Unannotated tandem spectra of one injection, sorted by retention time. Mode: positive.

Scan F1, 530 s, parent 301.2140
(301.2164 999)
(175.0388 119)
(181.1183 80)
(135.0803 77)
(269.1397 75)
(123.1215 73)
(209.1187 66)
(149.0649 55)
(179.1110 52)
(281.1349 51)
(244.0734 50)
(195.1035 48)
(116.0550 47)
(126.0515 47)
(211.1285 46)
(81.0698 44)
(107.0824 43)
(197.1092 41)
(95.0845 40)
(171.0429 40)
(210.9655 40)
(241.1175 39)

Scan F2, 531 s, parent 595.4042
(317.1800 999)
(335.1898 891)
(318.1823 216)
(336.1934 182)
(337.1934 48)

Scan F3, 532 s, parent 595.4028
(335.1894 999)
(317.1803 754)
(318.1806 164)
(336.1944 133)
(349.1452 98)
(351.2469 95)
(350.1519 73)
(353.1966 61)
(163.1186 56)
(277.1480 54)
(140.0798 49)
(337.2666 49)
(85.0671 48)
(293.1752 46)
(314.2838 45)
(85.0265 44)
(107.1308 44)
(205.0536 44)
(190.1671 43)
(266.1052 42)
(271.1248 42)
(303.0074 42)

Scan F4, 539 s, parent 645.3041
(645.3064 999)
(643.4122 324)
(642.3905 289)
(642.2687 195)
(398.0978 164)
(399.1033 160)
(643.3176 129)
(145.1091 119)
(597.2460 119)
(372.1873 105)
(514.2483 100)
(627.4487 100)
(196.0297 98)
(616.2642 98)
(135.1153 96)
(375.2866 96)
(598.2574 96)
(95.0832 92)
(111.0835 90)
(170.1110 90)
(298.2872 90)
(365.2418 90)

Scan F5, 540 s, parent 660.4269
(660.4254 999)
(419.1300 146)
(119.0851 106)
(133.1015 106)
(317.1766 104)
(145.1046 103)
(147.1147 92)
(401.1259 86)
(159.1141 83)
(161.1302 79)
(389.0940 79)
(233.1592 78)
(605.3121 75)
(121.0962 72)
(338.2640 72)
(107.0861 69)
(131.0488 69)
(295.2426 69)
(331.2673 68)
(143.0840 67)
(269.1735 66)
(646.3032 66)

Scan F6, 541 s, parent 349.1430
(349.1413 999)
(347.2671 464)
(297.1586 182)
(335.3029 129)
(179.1452 127)
(347.1842 113)
(223.1244 111)
(90.9772 100)
(119.0827 100)
(144.0475 100)
(262.8299 87)
(213.0499 84)
(317.1354 84)
(239.0902 82)
(125.0210 79)
(201.1632 76)
(207.0546 74)
(217.0383 74)
(221.1100 74)
(276.0570 74)
(291.0599 69)
(150.0916 66)

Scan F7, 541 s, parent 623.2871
(550.2561 999)
(623.2861 779)
(579.2947 668)
(475.2131 304)
(551.2568 261)
(165.0543 215)
(580.2995 168)
(477.2252 154)
(435.2182 145)
(476.2191 133)
(621.2766 132)
(433.1981 113)
(580.7596 111)
(555.2981 105)
(462.2070 104)
(463.2094 103)
(537.2859 100)
(489.2227 94)
(447.1885 92)
(461.2214 86)
(165.0950 77)
(577.2474 77)

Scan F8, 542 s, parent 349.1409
(349.1449 999)
(347.2576 188)
(229.0795 114)
(213.0772 98)
(85.0905 82)
(143.1119 82)
(171.1132 81)
(191.1029 77)
(327.1921 77)
(347.1059 66)
(169.0873 63)
(221.0813 63)
(245.1790 63)
(253.0992 60)
(159.0417 51)
(174.0396 51)
(223.0292 51)
(234.1419 51)
(277.0620 51)
(291.1689 51)
(114.0373 49)
(249.0201 49)

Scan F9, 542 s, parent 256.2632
(256.2635 999)
(229.0492 210)
(217.0507 57)
(189.0547 49)
(88.0756 49)
(205.0480 44)
(201.0542 41)
(227.0686 41)
(202.0871 35)
(213.0525 34)
(243.0662 29)
(202.0247 27)
(203.0306 22)
(244.0753 22)
(229.0840 16)
(191.0305 15)
(162.0341 13)
(148.0766 12)
(193.0432 12)
(188.0461 12)
(231.1564 12)
(177.0560 11)

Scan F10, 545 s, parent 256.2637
(229.0491 999)
(256.2633 467)
(227.0698 323)
(217.0498 220)
(201.0538 183)
(189.0538 139)
(244.0737 139)
(205.0518 125)
(241.0900 88)
(202.0273 79)
(81.0721 76)
(231.0993 69)
(217.0871 58)
(88.0803 57)
(143.0846 55)
(171.0776 48)
(229.0848 48)
(181.1273 44)
(149.1259 42)
(219.2211 42)
(83.0387 42)
(185.0219 42)

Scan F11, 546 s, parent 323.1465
(323.1481 999)
(281.0771 397)
(282.0852 272)
(213.0532 103)
(259.0976 101)
(280.1955 70)
(321.2427 69)
(214.1341 65)
(267.0766 62)
(153.0545 57)
(273.7620 56)
(128.0626 55)
(297.1137 55)
(257.0775 53)
(264.0718 53)
(267.1569 53)
(167.0661 50)
(275.0857 50)
(118.9655 46)
(241.0619 46)
(253.0864 45)
(123.0407 43)

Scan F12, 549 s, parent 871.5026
(871.5004 999)
(615.2598 87)
(405.1337 74)
(709.4385 53)
(643.2542 45)
(616.2657 44)
(453.2054 42)
(553.2248 37)
(659.3602 29)
(617.2698 29)
(497.2987 27)
(660.3621 26)
(269.1757 25)
(621.2684 20)
(589.4371 18)
(545.3883 17)
(525.2252 16)
(710.4524 16)
(507.4050 15)
(454.2058 15)
(511.8038 15)
(868.3293 15)

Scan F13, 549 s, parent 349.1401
(349.1451 999)
(347.2443 157)
(347.1760 131)
(195.1010 115)
(245.1186 102)
(261.1257 94)
(139.1103 92)
(119.0867 89)
(229.1193 89)
(133.0985 86)
(220.1132 78)
(222.0907 76)
(213.0483 73)
(247.1341 73)
(264.0969 73)
(225.1398 71)
(160.9518 68)
(303.0180 68)
(124.1145 65)
(172.1088 65)
(233.1192 65)
(323.1876 65)

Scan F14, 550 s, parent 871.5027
(871.5023 999)
(643.2585 137)
(553.2210 124)
(644.2579 64)
(615.2510 59)
(621.2682 38)
(659.3613 34)
(405.1383 33)
(709.4551 32)
(453.2122 30)
(453.2581 28)
(539.3575 28)
(622.2676 28)
(347.1011 27)
(285.0800 27)
(554.2244 27)
(584.8086 27)
(525.2434 25)
(623.2743 25)
(463.2285 23)
(589.1340 23)
(710.4486 23)

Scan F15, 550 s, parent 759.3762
(608.2650 999)
(609.2668 307)
(535.2363 211)
(475.2150 189)
(476.2194 137)
(447.2206 107)
(610.2606 98)
(607.2602 89)
(580.2656 68)
(621.2503 63)
(477.2188 57)
(337.2676 46)

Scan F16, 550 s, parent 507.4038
(281.0768 999)
(504.3233 958)
(504.8315 587)
(251.0696 391)
(507.3986 270)
(265.0869 258)
(299.0866 170)
(505.2613 155)
(299.1414 142)
(465.3243 139)
(247.1289 126)
(500.2657 126)
(177.0560 121)
(252.0685 121)
(282.0803 121)
(114.0506 118)
(453.8140 118)
(505.3061 118)
(505.2031 113)
(123.0049 111)
(345.7450 108)
(343.7047 106)

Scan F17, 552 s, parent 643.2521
(553.2203 999)
(643.2582 528)
(554.2265 415)
(525.2286 168)
(621.2723 118)
(597.2183 69)
(311.1468 65)
(524.1953 61)
(124.0883 51)
(352.2270 51)
(526.2232 50)
(586.1870 45)
(623.2721 45)
(585.1727 42)
(171.1241 40)

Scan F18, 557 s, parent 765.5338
(765.5350 999)
(762.5388 26)
(507.4032 23)
(624.2399 15)
(133.1012 15)
(175.1001 13)
(350.9401 13)
(763.4515 13)
(97.0655 13)
(762.5994 12)
(93.0696 12)
(645.0321 11)
(761.1595 11)
(761.5831 11)
(763.5072 11)
(373.2328 11)
(547.2512 11)
(396.1195 11)
(649.0303 11)
(241.0151 10)
(423.7518 10)
(537.6304 10)

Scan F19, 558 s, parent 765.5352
(765.5342 999)
(508.4098 65)
(426.2601 49)
(470.2145 48)
(317.1764 48)
(534.2493 48)
(457.2315 46)
(282.0888 44)
(763.4225 44)
(762.4841 44)
(197.1032 41)
(507.4047 41)
(612.3274 41)
(610.2649 39)
(531.2313 38)
(223.1540 37)
(539.7013 36)
(233.1494 35)
(325.1806 34)
(492.1924 34)
(515.2468 34)
(113.0603 32)

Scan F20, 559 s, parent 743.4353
(743.4370 999)
(519.2916 175)
(306.2797 118)
(337.2781 93)
(307.2841 58)
(465.2111 55)
(466.2156 35)
(308.3015 30)
(303.1555 26)
(119.0855 23)
(109.1038 22)
(247.1305 22)
(711.3788 22)
(606.2446 20)
(520.2856 19)
(625.2596 19)
(605.2398 19)
(491.3296 18)
(338.2830 18)
(677.4942 18)
(678.4766 17)
(568.4909 16)

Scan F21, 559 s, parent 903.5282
(147.0441 999)
(903.5314 159)
(575.4355 128)
(471.2792 123)
(739.4769 95)
(557.4168 90)
(119.0495 84)
(148.0472 78)
(740.4794 73)
(576.4323 58)
(325.2512 50)
(165.0554 49)
(472.2799 47)
(307.2276 45)
(741.4800 43)
(133.0998 42)

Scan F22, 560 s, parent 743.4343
(743.4362 999)
(306.2807 171)
(465.2119 95)
(337.2726 90)
(519.2953 73)
(520.3024 41)
(466.2137 33)
(740.4257 33)
(109.1038 32)
(308.2985 28)
(492.2459 23)
(295.1578 22)
(335.2590 22)
(307.2809 22)
(336.2720 20)
(740.5077 20)
(741.3623 20)
(222.9342 19)
(490.1895 19)
(495.3658 19)
(700.3082 19)
(165.0558 19)

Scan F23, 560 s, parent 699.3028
(699.3031 999)
(591.2596 346)
(627.3116 280)
(697.3199 273)
(507.2375 226)
(628.3231 221)
(508.2434 207)
(509.2569 194)
(449.2344 155)
(447.2103 138)
(654.2672 133)
(697.4368 119)
(435.2126 107)
(226.1421 98)
(259.0902 98)
(521.2184 95)
(488.1877 94)
(463.2243 91)
(455.2699 88)
(552.2399 88)
(653.2736 87)
(581.2652 84)

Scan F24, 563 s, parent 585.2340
(585.2339 999)
(498.2246 301)
(453.2303 236)
(481.2256 136)
(410.2106 133)
(525.2086 129)
(526.2125 119)
(425.1986 99)
(425.2345 87)
(583.4144 87)
(499.2255 84)
(482.2246 80)
(497.2161 77)
(369.2012 75)
(423.2083 73)
(455.2016 72)
(442.2359 66)
(454.2175 64)
(411.2170 54)
(409.1979 52)
(367.1966 51)
(175.1513 48)

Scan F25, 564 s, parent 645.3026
(645.3063 999)
(605.3093 215)
(411.0674 145)
(399.0968 130)
(615.2612 129)
(627.3117 129)
(398.0918 101)
(441.1191 99)
(289.0963 97)
(602.2795 97)
(137.0592 95)
(368.1828 88)
(616.2538 86)
(215.0742 84)
(109.0288 83)
(421.2055 83)
(325.1632 81)
(599.3160 79)
(231.1120 77)
(391.1843 77)
(131.0888 75)
(250.1539 75)

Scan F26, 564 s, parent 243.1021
(243.1035 999)
(189.0541 950)
(131.0490 693)
(201.0542 225)
(175.0382 177)
(159.0410 175)
(173.0615 167)
(145.0655 140)
(177.0507 139)
(190.0594 120)
(129.0691 115)
(115.0520 111)
(187.0394 111)
(215.0708 97)
(229.0822 92)
(203.0696 91)
(128.0625 80)
(211.0760 79)
(161.0622 77)
(153.0787 76)
(171.0802 76)
(185.0615 62)

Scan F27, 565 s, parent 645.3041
(645.3034 999)
(338.2115 112)
(627.3099 104)
(599.3363 100)
(480.2405 96)
(423.2203 91)
(398.0952 89)
(627.2803 84)
(615.2670 81)
(326.2203 74)
(643.3798 71)
(323.1530 70)
(643.3414 70)
(409.2067 66)
(643.2380 66)
(141.0702 65)
(480.3499 61)
(133.1058 58)
(286.0894 57)
(527.2715 56)
(118.0746 55)
(406.1534 55)

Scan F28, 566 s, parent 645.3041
(645.3033 999)
(643.2812 98)
(441.1114 89)
(467.3765 85)
(642.3124 81)
(398.0791 77)
(145.0981 76)
(616.2635 68)
(325.2094 64)
(441.3176 57)
(495.1705 57)
(368.1886 56)
(405.1876 53)
(250.1571 50)
(260.2210 50)
(605.2888 50)
(627.3038 50)
(627.4577 49)
(121.0871 46)
(337.1967 46)
(385.1296 46)
(489.2012 46)

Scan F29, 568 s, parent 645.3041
(645.3062 999)
(398.0974 81)
(441.1153 38)
(383.0805 37)
(591.2873 36)
(402.1196 36)
(599.2878 34)
(495.1693 33)
(563.2407 31)
(353.2060 30)
(185.1322 30)
(123.1193 28)
(615.2545 28)
(319.1900 27)
(480.1435 27)
(613.2794 27)
(401.1201 26)
(490.2137 26)
(643.3244 24)
(373.1841 24)
(339.1163 22)
(359.1726 22)

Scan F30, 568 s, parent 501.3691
(501.3632 999)
(499.3419 148)
(219.0592 102)
(499.2797 53)
(125.0959 35)
(498.3678 34)
(229.0787 31)
(499.2462 31)
(109.1028 29)
(457.3678 24)
(339.2140 23)
(477.2409 23)
(382.2047 22)
(458.9948 21)
(222.8510 20)
(305.1036 20)
(156.9990 20)
(150.0267 19)
(305.2797 19)
(185.0623 18)
(221.0673 18)
(251.0618 18)

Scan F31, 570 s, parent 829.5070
(829.5075 999)
(551.2819 103)
(519.2925 83)
(333.2036 27)
(313.2761 26)
(744.4419 22)
(552.2842 19)
(520.2961 18)
(743.4383 18)
(465.2060 18)
(827.5544 18)
(229.0867 15)
(93.0697 14)
(317.1906 14)
(504.7706 14)
(301.1105 13)
(510.4249 12)
(521.2911 12)
(543.2129 12)
(349.1674 11)
(609.4412 11)
(123.1196 11)

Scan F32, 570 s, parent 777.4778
(777.4800 999)
(623.2794 299)
(622.2746 255)
(519.2946 106)
(423.2339 65)
(624.2818 59)
(499.2558 55)
(550.2661 50)
(475.2135 48)
(549.2542 40)
(469.1995 36)
(476.2172 33)
(773.5187 32)
(325.1205 30)
(147.1182 29)
(621.2603 29)
(194.0852 28)
(468.1820 28)
(611.4672 28)
(391.1248 27)
(549.2245 27)
(260.2142 27)

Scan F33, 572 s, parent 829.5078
(829.5074 999)
(519.2913 89)
(551.2819 85)
(552.2831 33)
(743.4246 26)
(827.4813 22)
(349.1705 20)
(333.2032 19)
(744.4386 17)
(127.0388 16)
(610.4475 15)
(415.2259 14)
(123.0427 14)
(335.2607 14)
(520.2882 13)
(465.2044 12)
(149.1351 12)
(310.1069 11)
(826.4835 11)
(827.5330 10)
(313.2736 10)
(371.1515 10)

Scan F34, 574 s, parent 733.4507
(733.4495 999)
(519.2956 129)
(455.2269 122)
(731.4397 54)
(456.2293 53)
(568.4982 48)
(229.0862 32)
(335.2626 29)
(121.1013 29)
(569.4980 25)
(514.1781 25)
(477.3526 24)
(520.3168 22)
(349.2103 22)
(442.1990 21)
(179.1443 20)
(344.1931 20)
(485.1883 20)
(569.7073 20)
(279.2482 19)
(550.4164 18)
(349.1689 18)

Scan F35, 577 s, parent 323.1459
(323.1443 999)
(281.0760 396)
(299.0862 206)
(282.0842 157)
(213.0560 152)
(271.1003 145)
(285.0981 145)
(321.2408 121)
(185.0628 119)
(163.1528 112)
(243.0279 109)
(297.0968 107)
(155.0829 97)
(211.0792 97)
(225.0878 97)
(96.0441 95)
(259.0920 95)
(119.0846 88)
(287.6905 88)
(150.0730 81)
(255.0652 81)
(199.0341 78)

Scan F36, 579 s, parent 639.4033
(639.4066 999)
(581.3646 177)
(473.1810 120)
(582.3622 92)
(419.1391 91)
(210.0892 67)
(309.1297 66)
(637.2950 59)
(363.2770 50)
(637.3175 48)
(547.3347 43)
(209.0814 43)
(313.2735 41)
(489.3026 39)
(504.2506 39)
(561.2587 37)
(491.2043 36)
(411.2971 35)
(126.1176 35)
(583.3701 34)
(411.1236 31)
(599.2924 30)

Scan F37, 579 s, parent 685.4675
(685.4655 999)
(682.5031 674)
(683.5069 483)
(645.3093 321)
(682.2958 248)
(682.4386 216)
(683.4449 173)
(351.2107 124)
(646.3315 124)
(683.3060 106)
(492.3494 78)
(441.1218 74)
(267.1848 70)
(654.3218 70)
(358.2449 67)
(187.1508 66)
(352.2221 65)
(655.3157 62)
(683.2443 60)
(292.0511 59)
(465.1177 57)
(608.2426 55)

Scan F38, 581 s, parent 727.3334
(727.3362 999)
(663.2802 635)
(599.4982 448)
(475.2213 327)
(664.2819 294)
(544.2058 259)
(517.2237 210)
(600.5115 196)
(545.2601 168)
(460.2267 157)
(561.2141 147)
(709.2972 142)
(459.2130 141)
(588.2374 139)
(473.1887 138)
(517.1770 135)
(502.2537 126)
(533.2148 126)
(447.2167 120)
(476.2249 120)
(447.1810 118)
(545.2322 118)

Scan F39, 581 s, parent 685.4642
(685.4640 999)
(682.5081 792)
(645.3000 560)
(683.5020 468)
(407.2374 170)
(683.2906 159)
(682.2869 103)
(646.3047 101)
(650.2914 96)
(647.3073 95)
(135.1153 75)
(245.1187 73)
(495.1613 69)
(145.1020 67)
(197.1309 66)
(295.2465 63)
(609.2673 63)
(199.1015 62)
(398.1023 59)
(466.2307 59)
(313.2538 57)
(621.2966 55)

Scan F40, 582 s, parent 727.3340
(599.5031 999)
(727.3275 677)
(663.2792 440)
(447.2109 343)
(664.2740 276)
(710.3348 256)
(600.5186 253)
(501.3459 216)
(589.2313 202)
(461.2359 196)
(389.1782 184)
(461.1922 181)
(487.1872 176)
(601.5194 158)
(516.1573 153)
(460.1680 150)
(710.5162 150)
(304.1788 147)
(681.2861 147)
(342.1518 144)
(338.2814 141)
(384.1352 141)

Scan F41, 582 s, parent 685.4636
(645.3035 999)
(685.4601 771)
(646.3047 507)
(682.5037 461)
(683.5011 321)
(650.3093 173)
(351.2132 163)
(398.0970 163)
(682.4368 128)
(495.1759 121)
(496.1686 111)
(109.0972 95)
(399.1084 95)
(663.3038 87)
(159.1153 85)
(307.1510 85)
(313.2708 85)
(135.1187 82)
(563.2779 78)
(518.2302 72)
(389.6512 70)
(496.2939 68)

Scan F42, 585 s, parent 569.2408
(569.2457 999)
(175.1493 246)
(81.0687 201)
(119.0870 177)
(509.2203 175)
(345.2413 172)
(567.3391 166)
(125.0543 161)
(566.3750 150)
(453.1911 146)
(161.1324 144)
(479.1687 142)
(131.0863 140)
(107.0845 137)
(195.1123 137)
(93.0715 135)
(217.1572 135)
(133.1019 133)
(481.2431 124)
(241.1935 122)
(185.1328 120)
(121.1016 118)

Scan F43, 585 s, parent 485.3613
(485.3601 999)
(259.0959 101)
(251.1233 87)
(483.3842 84)
(445.6679 65)
(483.3389 62)
(440.3564 59)
(273.0600 54)
(368.3045 54)
(483.2870 53)
(187.1540 50)
(260.1035 49)
(467.4020 49)
(265.0555 48)
(259.0671 46)
(219.0356 45)
(315.2720 45)
(131.0866 44)
(469.3328 44)
(116.0713 43)
(219.1718 43)
(408.1965 43)

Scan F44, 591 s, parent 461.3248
(461.3258 999)
(459.3739 147)
(184.1218 93)
(337.2709 93)
(459.3199 91)
(96.0792 89)
(173.1144 87)
(301.1667 83)
(105.0718 81)
(131.0887 77)
(432.3658 75)
(459.2186 75)
(109.1035 73)
(141.0861 72)
(233.0267 72)
(281.1337 72)
(254.0509 70)
(323.6963 70)
(446.1193 70)
(211.0242 68)
(290.1516 68)
(295.1117 68)

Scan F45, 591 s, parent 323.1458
(323.1461 999)
(239.0733 187)
(183.0774 144)
(227.0677 144)
(241.0475 108)
(282.0840 101)
(297.1086 101)
(255.1023 99)
(237.1062 94)
(242.1633 92)
(255.0626 90)
(281.0720 88)
(271.0991 81)
(311.1452 74)
(219.1711 72)
(270.0873 67)
(278.0149 67)
(203.0798 65)
(175.0359 63)
(123.1072 61)
(215.0663 59)
(241.0847 59)

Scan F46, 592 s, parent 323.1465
(323.1444 999)
(281.0786 466)
(183.0821 184)
(243.0684 129)
(227.0702 125)
(255.0620 111)
(290.0872 109)
(271.0935 101)
(202.0778 98)
(217.0454 98)
(260.1411 98)
(228.0764 96)
(293.6953 94)
(290.2018 87)
(288.1275 85)
(210.0911 81)
(221.0110 81)
(266.0945 81)
(201.1633 79)
(255.0896 74)
(321.2316 72)
(139.0073 68)

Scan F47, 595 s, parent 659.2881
(659.2892 999)
(571.2304 58)
(534.5268 57)
(541.2652 56)
(582.2756 56)
(255.1239 55)
(422.3507 55)
(422.8627 55)
(413.0835 54)
(251.0894 53)
(83.0471 52)
(198.0800 51)
(163.0775 46)
(219.1468 46)
(244.1054 45)
(510.6909 45)
(331.2003 44)
(335.1218 44)
(437.2193 44)
(657.2986 44)
(379.2125 43)
(554.2567 43)

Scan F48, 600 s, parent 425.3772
(425.3835 999)
(135.1158 685)
(133.1025 444)
(423.3121 299)
(221.1885 253)
(217.1996 241)
(123.1229 234)
(203.1849 218)
(423.2298 191)
(137.1002 188)
(285.2305 176)
(407.3515 176)
(91.0409 172)
(423.3689 172)
(99.0847 165)
(422.7169 165)
(113.1315 161)
(123.0272 161)
(204.1874 161)
(107.0861 157)
(184.0914 157)
(208.1789 153)

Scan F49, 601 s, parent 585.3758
(585.3760 999)
(583.2542 932)
(583.3633 452)
(533.2669 172)
(509.2243 165)
(421.1956 160)
(582.2812 149)
(454.2198 140)
(541.4198 123)
(537.2039 119)
(445.2051 105)
(251.1287 103)
(165.0947 102)
(238.1482 100)
(583.4398 100)
(473.2304 95)
(537.2739 93)
(151.1104 91)
(583.1644 91)
(285.1238 88)
(336.2738 88)
(345.2339 88)

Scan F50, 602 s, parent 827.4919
(827.4907 999)
(519.2952 126)
(549.2703 72)
(520.2984 62)
(335.2551 33)
(540.2469 31)
(593.2881 26)
(551.2869 18)
(539.2430 17)
(822.8671 17)
(253.1326 17)
(490.2674 16)
(711.3679 16)
(159.1138 16)
(333.1441 16)
(81.0678 15)
(339.1962 15)
(585.3912 15)
(351.1737 15)
(275.1934 14)
(431.1925 14)
(432.2397 14)

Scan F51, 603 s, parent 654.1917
(594.1685 999)
(494.1508 410)
(595.1726 318)
(596.1726 285)
(496.1507 265)
(654.1888 263)
(506.1218 215)
(597.1663 144)
(495.1632 116)
(507.1146 109)
(479.1226 108)
(521.1381 105)
(651.3167 98)
(537.1745 96)
(539.2366 96)
(615.2595 96)
(492.0941 90)
(493.1111 90)
(491.0887 80)
(509.1308 80)
(494.0935 75)
(481.1258 66)

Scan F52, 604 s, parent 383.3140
(383.3142 999)
(313.1479 121)
(271.0959 48)
(257.0803 46)
(215.1074 24)
(381.2029 20)
(314.1350 17)
(209.0796 16)
(234.0866 16)
(367.2369 16)
(210.1167 15)
(195.0921 15)
(299.2370 14)
(312.1320 14)
(159.0515 14)
(227.0895 14)
(213.0875 13)
(298.1439 13)
(372.7157 13)
(135.0794 13)
(314.0547 13)
(362.2556 13)

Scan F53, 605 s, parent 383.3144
(383.3135 999)
(313.1456 131)
(257.0797 39)
(381.1854 30)
(381.2965 27)
(314.1437 24)
(159.0440 22)
(381.2126 20)
(271.0953 20)
(144.9619 17)
(137.1313 16)
(144.8320 16)
(258.0867 15)
(215.0401 15)
(321.0695 15)
(192.0104 14)
(269.1985 14)
(247.1380 13)
(201.0588 13)
(202.0273 12)
(367.2127 12)
(93.0807 12)

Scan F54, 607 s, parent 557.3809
(557.3826 999)
(311.1423 116)
(454.1849 109)
(304.1115 103)
(555.2512 90)
(333.2780 80)
(390.1415 76)
(213.0663 74)
(167.1324 67)
(257.0769 67)
(287.1041 67)
(377.2662 67)
(295.1467 65)
(393.2237 65)
(265.1028 63)
(453.1045 63)
(346.6693 61)
(296.9078 59)
(444.1778 59)
(536.3203 59)
(109.0641 57)
(205.9411 57)

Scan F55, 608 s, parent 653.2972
(653.2941 999)
(566.2883 363)
(493.2617 310)
(567.2930 140)
(537.2599 120)
(551.2691 107)
(494.2629 102)
(547.2323 91)
(435.2002 89)
(503.2130 87)
(406.2088 83)
(507.2764 74)
(607.2503 73)
(539.2580 71)
(605.2088 71)
(465.2225 70)
(565.2833 65)
(567.2459 63)
(509.2165 62)
(419.2215 61)
(521.2746 60)
(552.2587 60)

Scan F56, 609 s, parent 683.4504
(683.4507 999)
(641.2966 373)
(681.4218 315)
(642.3065 209)
(635.2829 204)
(512.2773 197)
(349.1973 162)
(681.3333 156)
(599.2832 144)
(269.1776 142)
(466.2403 112)
(496.2458 88)
(351.2106 87)
(495.2841 87)
(575.2657 84)
(639.2708 84)
(643.3132 81)
(521.2512 77)
(539.2683 76)
(209.0813 72)
(511.2761 72)
(599.3273 72)

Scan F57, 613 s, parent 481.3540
(481.3525 999)
(251.0671 795)
(479.3546 247)
(269.0771 222)
(252.0709 181)
(351.1803 167)
(308.2271 147)
(479.1866 128)
(479.2271 112)
(98.0306 108)
(388.1130 108)
(177.1321 101)
(223.0962 101)
(343.9411 89)
(345.2444 89)
(183.0463 85)
(227.1861 85)
(245.0194 85)
(374.2878 82)
(95.0851 80)
(185.1162 80)
(316.9941 80)

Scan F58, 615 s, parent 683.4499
(683.4512 999)
(349.1995 253)
(350.2007 56)
(405.2267 52)
(406.2321 28)
(681.4309 26)
(229.0892 23)
(335.2623 22)
(457.2712 21)
(502.2826 20)
(503.2794 19)
(351.2189 18)
(613.2410 15)
(359.2375 14)
(325.1285 14)
(641.2946 13)
(259.0976 13)
(333.2023 12)
(502.7804 12)
(161.0966 12)
(512.2744 12)
(323.2278 12)

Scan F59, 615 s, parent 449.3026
(183.0421 999)
(155.0111 496)
(381.3015 393)
(90.9766 218)
(137.0943 141)
(382.3006 141)
(447.3428 141)
(98.9843 132)
(431.3500 130)
(184.9540 112)
(430.3794 112)
(385.3577 108)
(271.1206 99)
(273.9697 97)
(167.0760 94)
(239.1655 90)
(414.3465 90)
(139.0736 88)
(227.1595 85)
(265.1745 85)
(143.0856 83)
(411.1077 83)

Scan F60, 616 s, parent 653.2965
(565.2434 999)
(653.2935 798)
(594.1669 452)
(494.1516 349)
(566.2504 335)
(595.1718 250)
(503.2446 242)
(651.3137 241)
(420.2305 233)
(596.1609 212)
(521.2513 141)
(567.2436 137)
(508.1092 106)
(461.2363 102)
(496.1523 95)
(607.2404 92)
(479.1293 87)
(521.1451 80)
(433.1976 78)
(405.2137 77)
(506.1124 77)
(537.2494 74)

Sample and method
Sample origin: Citrus sinensis
Acquired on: maXis 4G
Preparation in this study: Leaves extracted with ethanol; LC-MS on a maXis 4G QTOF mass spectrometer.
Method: maXis 4G LC-MS
Extract: ethanol
Material: leaf
Project: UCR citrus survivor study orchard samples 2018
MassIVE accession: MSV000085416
